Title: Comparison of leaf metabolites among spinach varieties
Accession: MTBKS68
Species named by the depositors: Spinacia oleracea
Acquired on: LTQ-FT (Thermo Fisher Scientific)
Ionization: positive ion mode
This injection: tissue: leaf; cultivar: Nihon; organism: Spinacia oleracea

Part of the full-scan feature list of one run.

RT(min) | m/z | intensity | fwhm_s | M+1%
24.07 | 1053.145 | 3.0e4 | 24 | 44
24.07 | 678.138 | 2.6e4 | 22 | -
24.07 | 379.038 | 2.5e4 | 26 | -
24.07 | 459.071 | 1.7e4 | 32 | -
24.07 | 731.053 | 1.3e4 | 24 | -
24.07 | 188.019 | 9.7e3 | 23 | -
24.11 | 195.088 | 7.4e3 | 30 | -
24.15 | 979.948 | 3.4e4 | 34 | -
24.15 | 653.300 | 1.6e4 | 12 | -
24.20 | 142.098 | 2.1e4 | 9 | -
24.20 | 267.235 | 4.5e3 | 12 | -
24.24 | 376.029 | 2.0e4 | 181 | -
24.24 | 980.449 | 1.7e4 | 14 | -
24.24 | 624.228 | 1.4e4 | 9 | -
24.24 | 810.379 | 1.3e4 | 21 | 81
24.27 | 224.185 | 2.1e4 | 63 | -
24.27 | 811.917 | 1.7e4 | 11 | -
24.27 | 1149.494 | 1.6e4 | 7 | -
24.27 | 609.263 | 1.4e4 | 18 | -
24.27 | 610.211 | 1.1e4 | 9 | -
24.30 | 1118.721 | 3.9e4 | 21 | -
24.30 | 540.946 | 3.8e4 | 17 | -
24.30 | 469.353 | 1.9e4 | 11 | -
24.30 | 612.208 | 1.5e4 | 11 | -
24.30 | 633.516 | 1.1e4 | 14 | -
24.30 | 198.185 | 8.7e3 | 17 | -
24.36 | 142.097 | 3.6e4 | 32 | -
24.39 | 363.084 | 2.7e4 | 16 | -
24.39 | 542.583 | 2.1e4 | 13 | -
24.43 | 174.371 | 2.0e4 | 9 | -
24.43 | 324.207 | 8.6e3 | 11 | -
24.43 | 266.235 | 8.0e3 | 15 | -
24.46 | 174.369 | 9.0e3 | 9 | -
24.49 | 198.185 | 1.7e4 | 16 | -
24.49 | 522.607 | 1.6e4 | 13 | -
24.49 | 143.118 | 1.2e4 | 24 | -
24.49 | 522.588 | 7.3e3 | 13 | -
24.52 | 803.132 | 3.7e4 | 13 | 61
24.52 | 1065.187 | 2.3e4 | 13 | -
24.55 | 1131.383 | 3.8e4 | 16 | 51
